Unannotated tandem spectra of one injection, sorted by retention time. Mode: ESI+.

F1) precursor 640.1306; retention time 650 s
strong (>30%): 117.086 133.083 157.121 161.115 175.130 186.121 187.124 233.171 365.141 389.255 402.258 431.278 433.281 447.300 491.323 505.333 607.402 621.423 622.410 638.425
medium (5-30%): 200.947 563.381

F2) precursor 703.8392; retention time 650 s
strong (>30%): 365.134
medium (5-30%): 99.077 115.074 117.087 175.127 233.171 291.212 681.426
weak (<5%): 133.083 159.136 177.157 186.119 226.949 267.174 302.206 337.220 362.928 366.138 391.231 477.310 505.322 515.342

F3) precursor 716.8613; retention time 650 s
strong (>30%): 117.087 175.129 233.173 291.213
medium (5-30%): 89.054 99.077 115.072 133.085 157.120 249.163 319.173 337.100 407.298 419.260 447.291 505.333 535.348 548.869 579.363 637.403 649.418 679.453

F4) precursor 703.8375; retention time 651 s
strong (>30%): 365.134
medium (5-30%): 99.076 108.082 115.073 117.087 157.119 175.127 226.949 233.172 291.213 362.921 366.136 419.258 430.910
weak (<5%): 97.058 133.081 215.140 489.321 505.331 593.391 651.434 679.470

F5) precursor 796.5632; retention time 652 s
strong (>30%): 99.076 115.072 117.087 157.118 175.129 233.171
medium (5-30%): 177.104 186.122 215.163 244.161 292.219 337.103 349.260 365.144 389.251 430.314 447.289 479.827 563.367 621.413 707.482 793.875

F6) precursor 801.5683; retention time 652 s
strong (>30%): 117.087 157.117 175.130 233.171 291.218
medium (5-30%): 158.122 159.132 186.124 273.179 273.204 362.934 379.955 383.265 407.299 447.291 505.330 621.416 679.468 697.436 737.494 795.555 799.865

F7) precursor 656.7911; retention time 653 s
strong (>30%): 115.070 117.087 157.119 175.129 215.160 233.173 263.184 291.218 331.212 337.104 338.107 339.110 419.253 447.292 491.319 505.335 535.347 563.375 593.382 621.412 651.425
medium (5-30%): 389.247

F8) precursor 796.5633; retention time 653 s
strong (>30%): 99.076 117.088 157.119 175.129 233.174
medium (5-30%): 115.073 133.085 159.132 177.110 186.125 192.153 195.148 235.154 283.175 291.213 313.196 365.139 484.333 667.424 679.457 737.497 794.545

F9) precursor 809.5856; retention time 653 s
strong (>30%): 117.087 157.120 175.130 233.175 291.215
medium (5-30%): 87.038 99.074 115.071 133.081 158.121 176.136 235.154 239.153 273.202 279.177 358.239 419.258 509.301 593.383 621.417 695.443 807.241

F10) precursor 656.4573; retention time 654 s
strong (>30%): 117.087 157.117 175.127 233.171 337.103 338.108 339.108 447.290 477.302 563.374
medium (5-30%): 115.070 186.122 291.209 313.196 371.234 419.255 424.283 505.337 535.339 593.388 621.414 651.435

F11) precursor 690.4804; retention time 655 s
strong (>30%): 117.086 157.118 175.127 233.169
medium (5-30%): 108.082 115.071 133.085 176.134 186.121 195.142 291.214 337.100 365.137 417.762 447.295 464.279 477.301 504.824 505.337 563.370 621.411 679.461

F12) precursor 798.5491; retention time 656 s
strong (>30%): 99.077 115.069 117.086 157.120 175.129 233.170 525.347
medium (5-30%): 87.039 159.135 176.133 186.120 215.143 243.155 244.162 273.186 291.222 337.101 447.296 505.330 621.417 795.546 798.543

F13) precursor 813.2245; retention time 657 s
strong (>30%): 117.087 157.118 175.129 233.171
medium (5-30%): 99.077 101.092 115.070 133.087 159.133 176.132 206.136 215.164 239.140 273.202 291.213 349.283 353.251 429.285 430.916 651.413 810.907 811.249

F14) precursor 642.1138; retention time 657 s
strong (>30%): 99.077 115.071 117.087 157.120 175.128 186.118 233.171 291.216 375.233 389.248 402.260 433.277 434.281 447.290 491.321 505.335 549.357 563.372 607.398 621.412
medium (5-30%): 215.143 460.292

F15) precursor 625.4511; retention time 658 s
strong (>30%): 117.087 175.129 186.119 233.171 291.216 389.251 447.291 503.313 505.330 563.377 621.410
medium (5-30%): 99.075 108.082 226.949 313.193 331.209 371.238 380.240 467.307 506.337 561.357 622.420

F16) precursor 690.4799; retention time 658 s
strong (>30%): 117.086 157.118 175.129 197.112 233.173 291.212 389.249 433.276 493.318 563.385 621.414
medium (5-30%): 115.072 165.094 215.139 244.161 331.209 447.295 521.324 535.343 549.364 679.461 690.482

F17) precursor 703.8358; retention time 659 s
strong (>30%): 117.086 175.130 233.172 365.133
medium (5-30%): 99.075 101.091 115.071 157.118 159.130 177.108 186.120 215.141 226.949 291.214 349.254 389.254 447.293 505.336 563.378 565.350 621.416 679.456

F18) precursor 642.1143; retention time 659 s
strong (>30%): 115.071 117.087 150.092 175.128 233.171 237.160 291.212 375.233 389.248 433.276 447.290 491.315 505.331 549.348 563.367 621.416
medium (5-30%): 179.110 273.185 460.298 496.327 564.372 607.408

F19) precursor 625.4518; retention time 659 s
strong (>30%): 115.071 117.086 175.128 186.121 233.171 291.214 389.246 438.289 447.291 505.335 563.375 621.413
medium (5-30%): 133.081 157.117 215.143 215.163 226.948 313.195 380.238 429.274 467.308 622.410

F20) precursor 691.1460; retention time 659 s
strong (>30%): 117.087 157.119 175.129 233.173 447.288 463.282 505.332 521.331 563.373 621.414
medium (5-30%): 115.073 291.213 347.205 361.218 388.245 389.271 405.247 419.263 472.829 533.331 579.368 679.463

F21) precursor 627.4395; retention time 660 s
strong (>30%): 117.087 157.118 175.129 186.120 233.172 313.196 331.209 389.251 409.267 447.293 505.333 563.375 621.425
medium (5-30%): 215.143 244.165 291.215 438.287 445.274 448.299 467.311 503.322 564.377

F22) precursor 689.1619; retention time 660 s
strong (>30%): 117.086 157.118 175.129 233.172 291.213
medium (5-30%): 115.072 176.132 177.108 197.114 215.161 263.181 389.246 405.244 447.290 463.285 505.334 521.328 549.357 579.370 607.404 621.420 679.459

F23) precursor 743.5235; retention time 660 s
strong (>30%): 115.072 117.087 157.119 175.129 186.118 233.172 244.163 273.185 291.215 438.281 447.287 467.310 505.334 563.376 621.413 679.458 737.509
medium (5-30%): 99.076 137.102 331.213 389.247 738.500

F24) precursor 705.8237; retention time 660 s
strong (>30%): 365.134
medium (5-30%): 117.087 157.121 175.129 215.143 216.130 226.950 233.171 291.211 366.137 447.287 505.331 507.314 563.375 621.415 679.461 681.434
weak (<5%): 115.069 133.082 245.153 391.231 449.270

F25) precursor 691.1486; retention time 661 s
strong (>30%): 99.075 117.086 118.091 157.116 175.129 233.175 255.157 273.186 291.211 389.249 447.290 463.282 503.318 505.322 506.334 563.371 579.366 621.413 637.421
medium (5-30%): 235.160 475.308 679.460

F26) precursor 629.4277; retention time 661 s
strong (>30%): 175.129 186.121 233.173 389.249 409.260 447.292 505.338 563.373 621.416 627.494 629.425
medium (5-30%): 117.085 215.144 331.203 380.245 390.250 448.293 496.329 503.320 525.345 622.424 623.428

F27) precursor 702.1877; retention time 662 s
strong (>30%): 99.077 115.071 117.087 157.121 175.130 233.173 291.214 505.336
medium (5-30%): 87.039 133.081 195.121 226.950 351.229 389.247 391.232 430.909 447.290 563.375 565.352 621.412 623.403 679.465

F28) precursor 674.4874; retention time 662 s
strong (>30%): 117.088 175.130 233.173 337.103 365.135
medium (5-30%): 115.073 133.083 172.106 205.140 206.136 226.951 273.186 302.206 313.195 389.249 447.294 477.300 482.306 505.327 506.334 535.345 665.446

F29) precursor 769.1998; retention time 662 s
strong (>30%): 115.072 117.087 157.119 175.129
medium (5-30%): 101.060 147.097 158.090 159.134 161.115 180.107 186.121 226.948 233.169 235.153 291.212 405.242 505.326 562.363 563.377 609.387 637.410 767.217

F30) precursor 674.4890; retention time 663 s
strong (>30%): 175.130 233.171 337.104 365.135
medium (5-30%): 99.077 115.072 117.088 157.121 215.143 255.150 263.186 291.215 361.216 395.250 419.258 447.296 467.304 477.308 505.335 607.402 621.421 651.433

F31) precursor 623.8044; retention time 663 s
strong (>30%): 115.074 117.086 157.118 175.133 186.122 215.142 215.159 233.174 389.247 447.292 505.338 563.378 621.423
medium (5-30%): 108.080 166.124 291.218 331.210 390.260 409.265 448.297 506.342 564.375

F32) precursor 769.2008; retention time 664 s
strong (>30%): 99.075 117.087 157.118 175.130 226.950 233.174
medium (5-30%): 87.041 133.083 231.156 291.214 397.271 430.924 435.263 446.288 478.311 637.414 651.437 745.166 766.877 767.233 767.523 769.200

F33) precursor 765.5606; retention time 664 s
strong (>30%): 117.089 175.130 226.950 233.172 291.217
medium (5-30%): 99.075 115.072 133.083 157.118 172.102 176.135 215.159 230.145 235.152 239.149 282.207 349.255 371.239 439.291 737.501 739.520 744.859

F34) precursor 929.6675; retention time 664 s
strong (>30%): 175.131 233.174 273.185 927.196 929.672
medium (5-30%): 99.075 117.086 157.117 186.123 215.141 244.166 291.212 302.203 302.705 447.297 465.346 505.339 563.374 679.462 795.545 926.686 927.683

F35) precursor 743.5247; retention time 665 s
strong (>30%): 117.086 157.119 175.129 186.122 233.169 291.218 409.267 447.290 496.327 505.339 563.376 679.460 737.501
medium (5-30%): 99.076 101.091 176.133 226.951 244.162 380.243 389.256 467.311 621.418

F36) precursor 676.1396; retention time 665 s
strong (>30%): 337.103 365.134
medium (5-30%): 117.087 233.171 366.138
weak (<5%): 291.215 338.106

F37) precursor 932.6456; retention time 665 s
strong (>30%): 117.087 157.119 175.131 186.122 215.142 244.168 505.340 929.169 929.668 930.164 930.662 932.646
medium (5-30%): 233.173 235.159 273.186 389.252 563.377 621.410 679.448 680.466 737.497 853.585

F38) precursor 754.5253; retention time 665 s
strong (>30%): 115.071 117.087 157.119 175.129 233.174
medium (5-30%): 165.092 180.102 191.122 195.121 215.148 291.214 297.189 331.733 365.130 367.262 417.264 424.772 447.297 505.330 665.444 712.474 751.175

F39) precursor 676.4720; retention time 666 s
strong (>30%): 337.101 365.133
medium (5-30%): 338.104 366.135
weak (<5%): 117.086 175.128 233.171 419.260

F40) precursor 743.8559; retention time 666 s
strong (>30%): 115.071 117.086 157.118 175.130 226.947 233.171 273.182 291.211 349.257 389.255 447.293 467.302 496.321 503.315 505.329 525.349 563.375 621.417 622.418 679.452 737.508 738.506

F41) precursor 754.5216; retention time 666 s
strong (>30%): 117.087 157.118 175.129 233.171 349.257
medium (5-30%): 99.075 108.080 115.071 133.083 166.122 216.921 361.213 375.228 433.282 449.272 499.343 503.302 521.319 599.373 599.893 737.493 754.519

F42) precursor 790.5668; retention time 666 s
strong (>30%): 117.087 157.119 175.130 233.171 445.229
medium (5-30%): 87.040 99.075 115.072 137.104 158.122 159.136 161.121 186.119 190.012 215.140 215.161 291.206 448.293 465.338 467.309 652.936 732.542

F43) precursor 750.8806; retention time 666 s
strong (>30%): 115.070 157.118 175.129 233.171
medium (5-30%): 117.088 133.082 165.094 187.106 191.121 215.159 244.161 259.167 291.213 355.230 367.265 371.245 445.289 549.360 581.355 637.414 737.510 748.536

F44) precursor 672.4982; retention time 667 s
strong (>30%): 115.071 117.088 157.119 175.130 233.170 291.213 447.290
medium (5-30%): 99.075 133.080 172.107 215.142 226.950 292.217 361.216 389.247 419.260 477.301 535.347 563.376 621.411 651.426 652.426

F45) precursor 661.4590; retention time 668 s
strong (>30%): 115.070 117.088 175.128 233.176
medium (5-30%): 157.117 176.137 177.107 186.122 195.148 197.109 226.952 363.190 389.239 409.263 447.288 475.811 597.352 609.386 621.432 659.459 659.936 661.459

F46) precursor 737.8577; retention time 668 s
strong (>30%): 117.086 157.119 175.129 233.171 291.215 505.338
medium (5-30%): 115.071 118.086 155.102 195.139 215.160 226.949 349.256 389.244 407.294 419.258 541.393 563.375 621.417 622.423 674.501 679.451

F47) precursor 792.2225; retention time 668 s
strong (>30%): 115.071 117.087 157.116 175.127 233.171 424.268
medium (5-30%): 99.078 206.133 215.161 226.948 291.209 292.217 349.251 395.754 420.267 420.887 447.297 448.330 656.936 709.459 767.506 770.513

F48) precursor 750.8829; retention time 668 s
strong (>30%): 115.070 117.086 157.118 175.129 233.170 291.214
medium (5-30%): 87.037 99.078 159.132 215.159 226.954 244.142 273.178 313.193 349.253 407.300 419.256 479.285 510.320 603.410 637.404 681.442

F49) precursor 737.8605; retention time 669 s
strong (>30%): 115.074 117.085 157.119 175.129 186.122 233.172 447.291 563.369
medium (5-30%): 101.094 118.093 133.081 215.160 216.922 291.211 302.210 349.255 407.299 429.285 621.420 622.424 679.453 709.473

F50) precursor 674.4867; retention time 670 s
strong (>30%): 115.072 117.087 157.118 175.130 186.121 233.172 337.103 365.134 389.248 419.260 447.290 477.304 505.333
medium (5-30%): 215.142 215.157 291.217 361.222 535.344 563.372 593.383 621.418 651.424

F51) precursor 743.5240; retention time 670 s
strong (>30%): 115.070 117.087 157.120 175.129 233.171 244.162 291.214 389.256 409.260 447.295 505.335 563.378 679.467 737.507 740.834 741.160
medium (5-30%): 99.076 186.121 215.160 273.182 621.423 741.504

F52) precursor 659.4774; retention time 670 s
strong (>30%): 115.072 117.086 157.118 175.130 233.171 389.251 491.315
medium (5-30%): 99.075 133.080 176.131 208.139 226.945 234.175 285.239 433.278 447.295 460.804 503.313 505.331 563.375 607.401 621.411

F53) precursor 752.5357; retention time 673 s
strong (>30%): 117.088 157.119 175.131 233.172 291.214
medium (5-30%): 99.074 115.074 159.132 176.130 177.112 186.117 215.142 215.159 244.160 337.104 349.254 389.251 447.289 449.268 621.419 679.458 737.501

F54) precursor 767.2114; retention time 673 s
strong (>30%): 115.071 117.087 157.119 175.130 233.172 291.215
medium (5-30%): 87.039 99.077 137.103 159.131 176.132 186.121 226.948 235.157 407.217 407.301 447.286 465.267 505.332 639.393 697.436 737.507

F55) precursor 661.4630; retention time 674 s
strong (>30%): 117.087 157.118 175.130 233.174 291.215 389.246 433.278 447.294 491.315 505.332 549.364 563.376
medium (5-30%): 166.125 195.147 255.155 273.195 351.221 375.233 402.256 445.276 460.299 659.683

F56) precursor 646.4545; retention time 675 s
strong (>30%): 337.103
medium (5-30%): 117.087 133.083 157.119 175.130 185.111 215.168 233.173 247.823 273.186 291.213 387.232 389.254 447.291 496.333 505.335 561.353 563.382 578.509 621.421 622.420 643.469

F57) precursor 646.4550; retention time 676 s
strong (>30%): 337.105
medium (5-30%): 115.072 117.087 157.121 175.129 177.115 215.144 233.174 255.154 291.213 389.255 438.288 447.294 448.296 467.314 496.329 505.333 545.371 563.377 564.384 621.429 622.416

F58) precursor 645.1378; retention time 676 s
strong (>30%): 117.089 175.131 233.171 389.247 447.298 505.340 563.374 621.421
medium (5-30%): 99.077 186.118 273.186 291.218 337.103 349.264 351.224 438.285 456.315 487.321 495.830 496.335 507.341 622.412

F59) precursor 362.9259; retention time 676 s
strong (>30%): 105.030 163.072
medium (5-30%): 90.973 106.032 165.076 175.036 226.948
weak (<5%): 104.996

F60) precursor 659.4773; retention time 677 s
strong (>30%): 115.072 117.087 157.118 175.132 186.121 233.170 291.213 375.234 389.251 433.277 447.292 491.322 505.333 549.362 563.376 607.406
medium (5-30%): 99.078 159.132 176.132 215.139 234.175 429.281

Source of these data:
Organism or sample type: Mus musculus
Acquired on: maXis
Preparation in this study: Feces extracted overnight in 70:30 methanol-water, homogenized; C18 HPLC or UPLC with water-acetonitrile 0.1% formic acid gradient; Bruker maXis qTOF, positive-ion data-dependent MS/MS.
Material: feces
Strain: C57BL/6NHsd
Data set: Letrozole Treated Mice Fecal Metabolome
